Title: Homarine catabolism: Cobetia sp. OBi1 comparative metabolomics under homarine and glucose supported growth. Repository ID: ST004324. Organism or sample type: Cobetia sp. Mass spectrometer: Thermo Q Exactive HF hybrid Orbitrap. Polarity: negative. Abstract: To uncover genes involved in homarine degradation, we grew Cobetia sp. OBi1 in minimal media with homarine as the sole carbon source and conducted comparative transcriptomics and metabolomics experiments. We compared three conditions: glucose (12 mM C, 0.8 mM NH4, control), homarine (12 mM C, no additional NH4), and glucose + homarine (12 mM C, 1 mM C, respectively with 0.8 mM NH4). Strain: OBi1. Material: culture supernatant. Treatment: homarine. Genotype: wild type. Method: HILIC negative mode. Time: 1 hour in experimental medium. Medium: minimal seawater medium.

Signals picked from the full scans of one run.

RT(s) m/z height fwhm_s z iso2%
354 187.007 5.9e5 18 - -
355 190.002 9.4e5 18 - -
357 245.895 6.1e5 14 - -
358 243.900 1.5e6 11 - -
358 241.899 1.5e6 10 - -
358 94.029 1.2e6 16 - -
358 424.010 1.0e6 11 - -
358 254.013 7.0e5 20 - -
358 161.035 6.3e5 7 - -
358 426.005 5.6e5 10 - -
358 311.170 4.8e5 93 - -
360 122.024 6.8e7 18 1 -
360 209.949 2.1e6 13 1 15
361 318.988 1.6e6 18 - -
361 320.983 6.2e5 17 - -
364 256.237 4.9e5 73 - -
368 89.023 6.8e5 20 - -
371 135.944 1.1e6 47 - -
373 96.976 5.9e5 19 - -
376 223.018 4.1e5 27 - -
376 106.040 4.1e6 4 - -
376 107.035 9.7e5 4 - -
376 132.056 7.2e5 5 - -
379 214.071 3.6e6 114 - -
379 205.160 7.7e5 68 - -
379 238.095 6.7e5 47 - -
380 137.940 4.2e5 62 - -
383 209.949 1.2e6 49 - -
384 80.964 8.9e5 32 - -
385 106.040 3.8e6 4 1 -
385 107.035 7.7e5 4 - -
385 91.029 4.7e5 4 - -
385 132.056 4.4e5 4 - -
389 237.092 8.2e6 47 - -
390 80.964 1.0e6 43 - -
390 109.040 6.8e5 4 - -
391 95.979 8.9e5 45 - -
392 106.040 1.1e6 5 - -
393 96.976 6.3e5 25 - -
400 95.979 8.1e5 37 - -
402 96.976 5.9e5 23 - -
403 135.944 7.8e5 31 - -
406 200.002 3.9e7 46 - -
406 201.998 1.7e6 44 - -
406 166.054 1.2e6 256 - -
410 83.024 8.5e5 14 - -
411 201.006 2.8e6 45 - -
416 107.035 6.6e5 13 - -
417 235.954 5.2e5 60 - -
423 83.024 8.1e5 14 - -
428 136.040 1.2e6 26 - -
435 96.976 4.4e5 40 - -
438 106.040 3.9e6 22 - -
438 145.051 5.0e5 4 - -
443 122.975 9.8e5 35 - -
454 122.975 9.6e5 11 - -
459 188.004 8.0e5 17 2 -
460 83.024 1.0e6 13 - -
462 182.994 5.2e5 16 2 -
465 237.092 2.4e7 18 1 4
465 411.058 2.0e6 19 1 11
465 259.074 4.8e5 22 - -
465 497.174 4.7e5 13 1 -
466 475.191 6.0e5 13 1 13
470 128.034 7.1e5 9 1 -
471 214.018 1.1e6 15 1 6
471 152.035 5.9e5 13 1 -
472 184.001 7.0e5 13 2 -
472 108.045 4.8e5 10 1 -
474 172.991 6.3e6 14 1 4
474 94.029 8.7e5 16 - -
474 140.986 6.2e5 47 - -
474 197.999 5.2e5 19 - -
475 122.975 1.5e6 29 - -
475 152.986 8.8e5 13 1 8
476 107.035 9.3e5 4 - -
476 137.986 4.5e5 13 - -
476 132.056 4.1e5 8 - -
483 75.008 6.5e5 47 - -
486 96.976 6.1e5 34 - -
487 122.975 1.2e6 10 - -
487 116.928 5.1e5 83 - -
490 83.024 9.3e5 5 - -
490 95.979 8.6e5 34 - -
490 109.040 6.7e5 8 - -
492 138.019 1.3e6 29 - -
493 252.885 1.0e6 18 - -
493 140.919 6.6e5 15 - -
493 61.996 6.3e5 9 - -
494 80.916 5.6e6 16 - -
494 78.918 4.6e6 16 - -
494 330.862 4.2e5 17 1 107
495 254.882 1.1e6 17 - -
495 142.917 6.2e5 17 - -
496 182.994 6.4e5 16 2 -
497 122.975 6.4e5 21 - -
498 228.034 2.1e6 18 1 5
499 74.993 5.0e5 31 - -
502 152.002 8.9e5 14 - -
503 212.075 7.8e7 966 1 -
503 80.964 1.2e6 27 - -
503 153.039 1.4e6 14 1 -
503 183.992 4.6e5 14 - -
503 215.074 4.2e5 618 - -
504 61.996 7.3e5 22 - -
505 165.981 1.7e6 15 - -
507 205.160 6.3e5 574 - -
507 81.045 4.5e5 12 - -
508 167.997 3.9e6 14 1 1
510 96.976 6.3e5 16 - -
513 137.986 1.3e7 14 1 5
513 120.959 4.5e5 9 - -
517 95.979 8.8e5 20 - -
518 74.993 6.1e5 15 - -
520 132.056 6.4e5 6 - -
527 106.040 3.9e6 6 1 -
527 107.035 1.1e6 14 - -
527 83.024 9.7e5 14 - -
527 96.976 5.4e5 13 - -
527 91.029 5.4e5 10 - -
527 145.051 4.7e5 5 - -
527 82.040 4.5e5 5 - -
527 92.024 4.4e5 6 - -
527 65.013 4.3e5 6 - -
528 110.024 1.0e6 5 1 -
528 286.913 6.8e5 16 - -
528 96.969 6.4e5 15 - -
529 208.935 2.7e6 14 - -
529 210.932 1.2e6 13 - -
529 134.894 5.3e5 14 - -
531 110.024 1.0e6 8 1 -
534 187.097 6.7e5 12 1 -
538 362.919 4.6e5 14 1 -
539 80.964 5.9e6 14 - -
539 110.975 3.3e6 14 - -
539 88.003 1.2e6 12 - -
539 284.942 7.8e5 14 - -
546 116.928 5.8e5 30 - -
555 411.058 6.0e5 37 - -
557 184.002 4.1e5 11 - -
558 96.976 6.1e5 28 - -
559 177.981 1.1e6 13 - -
560 159.077 1.2e6 12 1 -
562 176.994 2.3e6 15 2 -
563 167.057 6.6e5 13 - -
564 95.979 9.5e5 45 - -
566 106.040 3.5e6 15 - -
566 83.024 1.1e6 7 - -
566 109.040 8.0e5 10 - -
566 91.029 5.5e5 15 - -
566 65.013 5.0e5 4 - -
566 129.019 4.3e5 13 - -
568 141.066 6.8e5 15 - -
569 200.986 9.9e5 16 1 -
571 107.035 1.1e6 5 - -
571 83.024 8.1e5 7 - -
571 132.056 7.5e5 6 - -
571 145.051 4.5e5 11 - -
572 116.928 6.2e5 25 - -
576 115.003 2.4e6 13 1 -
578 96.977 6.3e5 7 - -
578 71.013 5.1e5 15 - -
578 194.906 4.5e5 173 - -
579 61.996 6.9e5 20 - -
579 403.979 6.7e5 14 1 13
579 116.928 6.6e5 32 - -
580 230.013 1.1e7 15 1 5
584 90.970 4.9e5 65 - -
585 74.993 1.0e6 59 - -
590 106.040 2.9e6 11 - -
590 107.035 8.6e5 12 - -
590 109.040 7.2e5 12 - -
590 132.056 5.1e5 11 - -
590 91.029 4.8e5 11 - -
593 95.975 3.5e6 12 - -
593 160.061 1.9e6 10 1 -
604 190.991 2.6e6 16 2 -
604 221.024 6.1e5 11 1 -
606 74.993 1.1e6 23 - -
608 96.976 6.3e5 22 - -
610 106.040 5.7e6 4 1 -
610 107.035 2.2e6 4 - -
610 132.056 1.2e6 4 - -
610 83.024 1.1e6 6 - -
610 109.040 1.1e6 7 - -
610 91.029 8.1e5 6 - -
610 145.051 7.4e5 4 - -
610 131.036 4.7e5 4 - -
610 120.056 4.4e5 4 - -
610 130.040 4.1e5 4 - -
611 154.947 1.7e6 72 - -
612 96.976 6.3e5 8 - -
616 90.970 7.1e5 51 - -
617 95.979 1.0e6 80 - -
618 128.032 2.0e6 14 1 6
621 96.976 6.2e5 13 - -
625 116.928 5.9e5 19 - -
628 116.928 5.3e5 5 - -
632 229.018 9.8e5 10 1 6
632 61.996 6.3e5 6 - -
632 114.004 4.7e5 13 - -
633 94.029 5.8e5 6 - -
634 116.928 5.8e5 29 - -
637 138.019 1.2e6 17 1 -
640 94.029 6.3e5 11 1 -
644 121.029 8.2e5 5 - -
645 155.059 5.0e5 22 - -
648 96.976 6.5e5 18 - -
650 232.925 5.8e5 121 - -
651 121.029 2.7e6 13 1 -
651 76.969 2.3e6 252 - -
651 154.947 1.9e6 57 - -
651 257.013 1.5e6 13 1 6
652 165.019 7.2e6 13 1 -
654 94.980 1.9e7 258 - -
654 96.976 6.9e5 9 - -
654 173.957 6.0e5 124 1 -
656 95.979 1.0e6 51 - -
657 65.013 4.5e5 9 - -
658 172.958 5.5e6 130 - -
659 90.970 7.2e5 21 - -
660 83.024 8.4e5 7 - -
667 106.040 3.3e6 11 1 -
667 107.035 1.0e6 11 - -
667 109.040 8.4e5 6 - -
667 132.056 6.1e5 18 - -
667 91.029 4.7e5 11 - -
667 145.051 4.6e5 11 - -
672 61.987 5.4e6 7 - -
672 351.042 2.5e6 14 1 -
673 90.970 7.7e5 11 - -
680 90.970 8.0e5 7 - -
681 116.928 4.7e5 87 - -
687 61.987 5.7e6 27 - -
687 90.970 7.8e5 7 - -
691 203.999 4.3e5 17 - -
693 114.004 8.0e5 11 - -
694 229.018 7.8e6 14 1 4
694 90.970 9.0e5 9 - -
696 146.045 7.0e5 11 - -
703 90.970 9.5e5 10 - -
703 96.976 5.6e5 50 - -
706 343.996 6.4e5 12 - -
707 95.979 8.4e5 21 - -
713 90.970 8.8e5 8 - -
713 242.997 7.8e5 14 1 -
714 199.018 4.4e5 15 - -
715 106.040 3.6e6 5 1 -
715 107.035 1.1e6 8 - -
715 145.051 5.0e5 5 - -
716 83.024 8.9e5 5 - -
720 200.986 1.3e6 14 1 6
722 90.970 9.0e5 14 - -
723 132.984 4.3e5 95 - -
725 109.040 9.0e5 12 - -
725 132.056 7.0e5 9 - -
725 145.051 5.5e5 4 - -
725 91.029 5.0e5 11 - -
726 165.019 7.9e5 12 1 -
734 77.054 5.2e5 9 - -
735 121.044 7.7e6 10 1 1
735 90.970 9.3e5 11 - -
735 117.018 6.9e5 10 - -
738 171.016 1.1e6 10 - -
740 76.969 1.1e6 62 - -
742 90.970 9.5e5 8 - -
745 352.147 6.9e5 14 - -
747 353.150 4.9e6 14 - -
752 95.979 4.3e5 89 - -
754 91.029 4.8e5 7 - -
761 103.003 1.1e6 9 - -
762 90.970 1.0e6 33 - -
763 61.987 4.3e7 4 - -
763 283.265 1.3e6 4 1 -
763 311.170 8.1e5 4 - -
763 325.185 6.7e5 4 - -
763 65.013 5.2e5 6 - -
766 80.964 1.2e6 22 - -
766 137.940 6.3e5 53 - -
766 145.051 4.5e5 16 - -
768 165.019 9.4e5 11 1 -
770 106.040 3.9e6 16 - -
770 107.035 1.2e6 16 - -
772 132.984 4.6e5 71 - -
773 133.013 8.4e5 12 - -
780 152.986 5.2e5 10 - -
783 215.002 5.1e5 10 1 -
786 135.944 1.7e6 95 1 -
787 99.989 6.2e5 10 - -
788 200.986 1.3e6 11 1 6
804 90.970 1.1e6 34 - -
805 61.987 4.0e6 10 - -
809 79.956 4.3e5 5 - -
811 74.993 2.3e6 236 - -
812 93.034 5.2e5 13 - -
813 171.983 1.6e6 12 - -
814 200.986 9.2e7 12 1 4
814 99.988 1.9e7 10 1 -
814 155.988 6.6e6 10 1 4
814 100.490 1.5e6 10 - -
814 100.986 8.7e5 11 - -
814 79.956 7.8e5 9 - -
814 374.952 7.5e5 11 1 10
814 158.975 5.6e5 11 - -
814 461.034 5.3e5 10 1 -
814 424.963 4.8e5 9 - -
815 95.013 5.9e5 12 - -
815 240.967 5.5e5 14 - -
816 61.996 8.7e5 10 - -
819 107.986 6.1e5 14 - -
820 204.497 9.5e5 15 2 -
820 216.981 7.5e5 14 1 -
825 61.987 3.7e6 25 - -
825 107.035 1.3e6 7 1 -
825 109.040 8.6e5 16 - -
825 83.024 8.1e5 16 - -
825 132.056 7.7e5 12 1 -
825 145.051 5.9e5 5 - -
825 91.029 5.4e5 7 - -
825 131.036 4.4e5 5 - -
826 106.040 3.6e6 15 1 2
835 90.970 1.1e6 19 - -
840 90.970 9.3e5 4 - -
841 94.992 1.9e6 74 - -
845 216.981 2.7e6 13 1 6
846 138.970 1.2e7 6 1 4
846 88.987 1.9e6 7 - -
846 98.963 5.2e5 3 - -
847 236.938 6.1e5 5 - -
847 114.994 5.7e5 11 - -
848 79.956 1.1e6 14 - -
848 184.991 6.1e5 11 - -
849 214.080 4.8e5 12 - -
850 106.040 4.7e6 4 1 -
850 107.035 1.6e6 4 - -
850 109.040 1.5e6 4 - -
850 230.997 9.9e5 11 - -
850 132.056 9.1e5 4 - -
850 91.029 5.7e5 5 - -
850 152.917 5.5e5 11 - -
850 145.051 5.1e5 4 - -
850 136.051 4.3e5 6 - -
851 96.959 2.8e8 11 1 4
851 194.927 4.8e7 12 1 9
851 97.958 2.1e6 6 - -
851 216.897 1.4e6 9 1 17
851 118.941 1.2e6 12 - -
851 314.865 9.3e5 11 1 32
851 195.927 7.4e5 11 - -
851 218.886 4.6e5 9 - -
851 176.916 4.2e5 11 - -
852 156.939 7.5e5 13 - -
853 136.939 2.6e6 14 - -
853 216.909 8.2e5 11 - -
853 174.937 5.5e5 15 - -
854 97.958 1.8e6 6 - -
854 61.001 5.5e5 32 - -
854 96.976 4.7e5 14 - -
855 61.995 1.2e7 841 - -
855 62.996 9.5e6 841 - -
855 61.987 4.4e6 12 - -
860 107.035 8.8e5 17 - -
861 116.928 5.7e5 81 - -
870 80.964 1.3e6 42 - -
875 107.035 1.1e6 8 - -
875 83.024 7.4e5 10 - -
875 145.051 4.1e5 11 - -
885 61.987 5.3e7 4 - -
885 96.959 5.3e6 4 - -
887 80.964 1.0e6 13 - -
891 107.035 1.1e6 8 - -
899 83.024 9.6e5 18 - -
907 83.024 8.9e5 7 - -
912 132.984 4.2e5 55 - -
915 61.987 4.1e6 18 - -
916 96.959 5.1e5 61 - -
919 106.040 3.9e6 7 1 -
919 107.035 1.3e6 5 - -
919 109.040 8.5e5 8 - -
919 132.056 8.2e5 4 1 -
919 91.029 5.0e5 7 - -
919 145.051 4.7e5 7 - -
931 61.987 3.1e6 16 - -
935 132.984 4.9e5 61 - -
942 83.024 9.2e5 4 - -
943 80.964 1.3e6 46 - -
946 116.928 6.4e5 23 - -
950 68.013 4.8e5 5 - -
956 145.051 5.1e5 6 - -
957 61.987 3.5e6 47 - -
966 116.928 6.0e5 40 - -
971 209.009 4.6e5 12 - -
972 137.940 7.1e5 58 - -
973 83.024 1.2e6 12 - -
973 109.040 1.2e6 20 - -
974 107.036 5.9e5 5 - -
988 118.008 4.2e5 325 - -
989 80.964 1.1e6 20 - -
993 157.015 9.7e5 645 - -
996 61.987 5.5e6 47 - -
